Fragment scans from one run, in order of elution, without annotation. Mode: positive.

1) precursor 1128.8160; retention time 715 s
mz,intensity
201.1071,9
226.9520,26
273.1289,11
352.9124,9
362.9312,13
363.9432,9
441.2579,9
447.9059,10
466.5345,100
467.5407,36
521.8882,11
702.8596,9
991.8086,9
1043.3184,10

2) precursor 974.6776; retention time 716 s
mz,intensity
158.9649,29
226.9527,100
227.9523,16
294.9380,23
362.9243,28
430.9182,23
431.9167,13
467.5371,16
500.4325,12
566.8925,26
702.8571,29
703.8585,25
771.8438,15
838.8387,17

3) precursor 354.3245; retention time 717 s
mz,intensity
86.9714,68
151.0733,91
158.9579,100
216.9162,76
219.0021,78
237.1046,72
251.1350,93
278.1873,68
315.2304,67
336.3658,54
338.3359,83
352.2533,78

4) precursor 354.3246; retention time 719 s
mz,intensity
96.0802,90
150.0659,71
180.0711,88
217.0830,100
287.1685,73
311.9421,84
337.3551,94
339.3418,96
352.3621,90

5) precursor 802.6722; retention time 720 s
mz,intensity
136.1112,11
137.1112,12
146.1201,21
158.9643,32
226.9518,100
294.9362,15
430.9138,19
460.8623,13
498.8961,28
501.0384,12
534.9153,11
566.8905,16
634.8735,15
669.1755,17

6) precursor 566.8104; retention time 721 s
mz,intensity
158.9638,37
226.9511,96
228.9615,9
294.9407,29
362.9261,100
363.9236,12
364.9318,7
430.9156,69
431.9102,13
498.8979,8
520.5858,7
563.3947,9
564.4929,7
564.6021,9

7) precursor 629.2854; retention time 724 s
mz,intensity
122.0977,36
156.9943,50
225.1194,36
226.9499,100
270.9723,36
286.9577,37
295.9501,43
351.7269,39
354.8951,36
422.9012,37
430.9105,78
625.6320,64
626.6349,50
627.4634,39

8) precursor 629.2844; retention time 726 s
mz,intensity
135.0038,39
142.1291,35
158.9677,100
174.9384,40
226.9525,64
270.9821,35
396.0657,39
430.9138,52
480.4962,42
489.8764,33
510.7869,36
560.5236,35
574.3031,39
626.6199,36

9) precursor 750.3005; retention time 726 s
mz,intensity
158.9663,27
226.9527,33
430.9134,20
466.5473,26
522.6018,16
685.4358,15
694.3628,17
709.3768,100
710.3782,46
711.3729,54
712.3793,30
727.3744,13
746.8517,34
747.8515,36

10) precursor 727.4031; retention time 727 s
mz,intensity
226.9547,8
320.8620,4
388.8568,4
685.4385,100
686.4383,46
687.4492,14
688.4526,5

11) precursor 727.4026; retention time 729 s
mz,intensity
226.9503,3
362.9352,3
685.4357,100
686.4384,43
687.4460,12

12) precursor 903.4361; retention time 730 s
mz,intensity
158.9638,14
226.9536,100
294.9356,9
362.9279,17
430.9177,10
498.8986,21
566.8939,7
576.2673,10
618.4287,7
634.8794,11
635.2836,7
635.8783,7
661.3109,10
702.8600,20

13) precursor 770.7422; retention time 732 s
mz,intensity
158.9631,36
226.9519,96
294.9378,9
362.9260,36
363.9372,10
430.9129,100
431.9189,11
498.9012,95
499.9065,13
566.8890,65
567.8798,11
634.8768,35
635.8904,12
702.8602,29

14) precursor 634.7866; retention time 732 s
mz,intensity
158.9655,71
218.9167,10
226.9514,91
227.9604,10
362.9240,100
364.9377,13
430.9120,51
431.9190,14
432.9105,10
494.5613,10
498.9032,19
536.5888,16
566.8793,22
598.4008,10

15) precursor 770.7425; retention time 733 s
mz,intensity
158.9622,20
226.9521,100
228.9575,7
294.9394,11
362.9276,74
421.9363,8
430.9162,87
498.9005,88
499.9029,16
529.8057,8
566.8876,53
634.8694,30
702.8566,8
705.5002,8

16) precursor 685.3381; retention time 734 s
mz,intensity
226.9527,83
227.9529,39
228.9553,41
243.1856,91
317.1730,41
430.9138,59
522.6051,63
527.4265,40
540.4346,46
676.8375,44
682.7106,45
683.4214,100
683.4636,46
683.6395,52

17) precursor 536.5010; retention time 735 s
mz,intensity
102.0876,18
256.2538,17
270.3182,17
271.3297,20
284.2306,17
284.2936,100
284.3357,25
285.2991,36
286.3009,17
422.3083,22
492.5474,26
520.6027,17
533.5912,46
534.5496,35

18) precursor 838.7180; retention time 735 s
mz,intensity
158.9653,8
226.9520,100
291.1944,9
294.9459,14
362.9255,17
430.9096,15
498.9027,10
566.8868,37
585.4520,8
633.4469,6
634.8739,14
635.8765,8
702.8633,22
770.8516,11

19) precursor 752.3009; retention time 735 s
mz,intensity
226.9519,19
430.9023,20
494.5594,14
683.4232,13
693.3246,17
695.3534,13
702.3746,12
708.3943,12
709.3760,100
710.3848,52
711.3774,39
712.3712,18
713.3809,12
750.3908,14

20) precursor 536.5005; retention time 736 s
mz,intensity
230.9222,33
236.2446,27
250.2688,22
256.2636,24
268.3065,25
271.2940,25
283.3459,24
284.2927,100
285.3009,38
336.9287,22
344.3030,23
362.1263,25
533.1416,24
534.5644,28

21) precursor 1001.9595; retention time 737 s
mz,intensity
158.9655,11
226.9531,35
238.9531,13
337.1988,13
430.9149,19
447.9049,11
466.5364,100
467.5371,39
469.2790,13
489.1468,11
494.5630,18
495.5864,12
524.8027,11
885.6138,12

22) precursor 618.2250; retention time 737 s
mz,intensity
315.0565,48
316.0578,10
317.0541,18
333.0671,40
335.0702,27
521.2225,95
522.2228,20
523.2225,41
524.2233,12
562.2490,11
577.2850,100
578.2861,48
579.2846,42
580.2839,16

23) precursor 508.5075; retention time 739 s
mz,intensity
158.9575,47
226.9440,38
242.2860,33
256.2617,100
256.3000,36
268.3023,27
270.3108,29
284.2888,37
301.1036,28
372.1644,31
379.9246,35
464.5156,29
465.4272,28
506.5568,41

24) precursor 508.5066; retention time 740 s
mz,intensity
176.1593,24
200.1967,26
219.2730,23
242.2834,24
256.2645,100
256.3088,25
270.3074,24
285.2917,33
349.9641,23
371.1600,42
439.1539,29
488.0376,24
506.5236,26
506.5657,34

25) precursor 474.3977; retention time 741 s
mz,intensity
177.1194,100
226.9523,60
234.0959,75
270.9725,93
347.1665,87
348.3317,65
348.4134,88
397.1718,65
398.8313,68
407.2246,80
408.9411,62
471.3280,62
472.2705,83
472.3242,82

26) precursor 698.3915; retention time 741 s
mz,intensity
158.9665,15
226.9502,100
227.9439,8
233.1378,9
294.9340,8
430.9128,53
472.8935,8
498.9050,25
557.8326,9
566.8866,22
628.8674,8
634.5642,8
634.8802,10
695.9946,14

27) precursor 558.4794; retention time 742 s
mz,intensity
106.9498,84
203.0765,73
215.1353,72
216.1054,67
218.9211,72
222.1144,70
226.9518,100
238.2646,72
352.9019,86
420.8871,72
426.1350,78
513.3732,89
526.9340,81
556.5156,83

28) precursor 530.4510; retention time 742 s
mz,intensity
158.9664,15
190.9747,16
226.9555,100
227.9563,12
251.0155,11
254.3115,12
281.1896,13
284.2277,13
294.9388,14
329.0272,12
362.9252,17
369.2080,16
419.5084,13
485.1194,11

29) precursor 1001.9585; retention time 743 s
mz,intensity
226.9512,35
325.0506,13
362.9262,22
430.9209,14
432.3876,13
466.5354,100
467.5396,46
494.5681,64
495.5614,28
548.5762,11
618.8929,12
702.8676,13
863.8849,12
936.7048,11

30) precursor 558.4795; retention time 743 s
mz,intensity
158.9613,39
226.9541,100
269.8958,36
288.0814,36
312.2095,36
340.3591,58
352.9013,65
362.9298,87
420.8907,53
434.4539,40
495.2959,42
555.3300,51
555.9821,49
556.3669,37

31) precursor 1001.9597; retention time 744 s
mz,intensity
226.9535,38
362.9316,24
363.9152,10
430.9091,21
466.4803,13
466.5312,100
467.5410,44
468.5394,18
494.5167,14
494.5648,74
495.5648,33
634.8798,23
702.8537,16
890.9262,10

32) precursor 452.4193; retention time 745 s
mz,intensity
144.1384,24
160.9710,28
177.1614,25
188.9849,28
200.1965,23
226.9591,55
228.2335,100
256.2579,42
354.3775,40
371.1538,38
388.1216,26
413.2644,36
450.2464,28
450.7381,27

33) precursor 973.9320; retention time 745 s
mz,intensity
158.9663,14
226.9509,88
294.9327,17
362.9250,21
430.9142,20
466.5342,100
467.5324,38
468.5339,17
498.9059,20
522.5927,27
523.6028,21
702.8589,25
770.8476,18
838.8275,26

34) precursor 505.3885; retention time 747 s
mz,intensity
152.1256,26
158.9577,31
184.8990,32
256.2645,100
284.2934,65
285.2914,29
320.8641,43
326.3462,44
371.1626,54
438.1656,28
439.1479,37
474.3135,27
478.4310,27
503.4957,77

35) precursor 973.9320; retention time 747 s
mz,intensity
226.9515,47
294.9435,10
362.9264,19
430.9140,15
466.5338,100
467.5359,26
468.5383,8
492.5448,7
494.5708,8
522.5891,8
523.5834,8
566.8795,7
702.8647,21
838.8430,8

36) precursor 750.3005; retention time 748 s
mz,intensity
158.9628,6
226.9499,7
653.3250,4
693.3459,5
694.3538,4
709.3801,100
710.3827,57
711.3766,56
712.3823,20
713.3864,5
746.8416,6
747.8480,6

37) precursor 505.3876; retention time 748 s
mz,intensity
128.1070,35
132.9931,31
184.8912,33
238.2643,34
256.2633,100
270.3048,35
284.2935,67
285.7155,33
340.3697,40
371.1642,50
386.2391,32
439.1418,49
502.5081,41
503.5060,51

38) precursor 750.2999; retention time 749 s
mz,intensity
226.9506,3
653.3221,3
655.3048,3
693.3467,8
695.3504,4
709.3787,100
710.3841,57
711.3801,59
712.3813,21
746.8491,6
747.8610,4

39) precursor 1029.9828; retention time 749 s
mz,intensity
158.9594,19
218.9287,9
226.9473,29
227.9501,11
430.8971,12
466.5335,8
494.5643,91
495.5712,15
496.5779,14
501.6010,8
522.5963,100
523.6021,28
524.6086,9
525.3999,8

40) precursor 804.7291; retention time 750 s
mz,intensity
146.1135,20
158.9647,19
226.9491,100
294.9401,14
299.2071,14
362.9214,23
430.9106,17
443.9235,11
498.8995,24
634.8766,18
694.8563,12
702.8730,16
710.3798,15
712.1046,12

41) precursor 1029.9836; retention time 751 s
mz,intensity
158.9635,15
226.9538,31
362.9265,16
393.8542,7
420.8763,9
430.9054,7
494.5597,54
495.5663,37
508.5435,12
522.5936,100
523.5992,33
524.5983,12
760.8089,10
966.7609,7

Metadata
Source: Cyanobacteria
Mass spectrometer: maXis
Preparation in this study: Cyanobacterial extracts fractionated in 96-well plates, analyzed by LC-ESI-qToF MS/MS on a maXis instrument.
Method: LC-ESI-qToF MS/MS, maXis
Dataset: Cyanobacteria
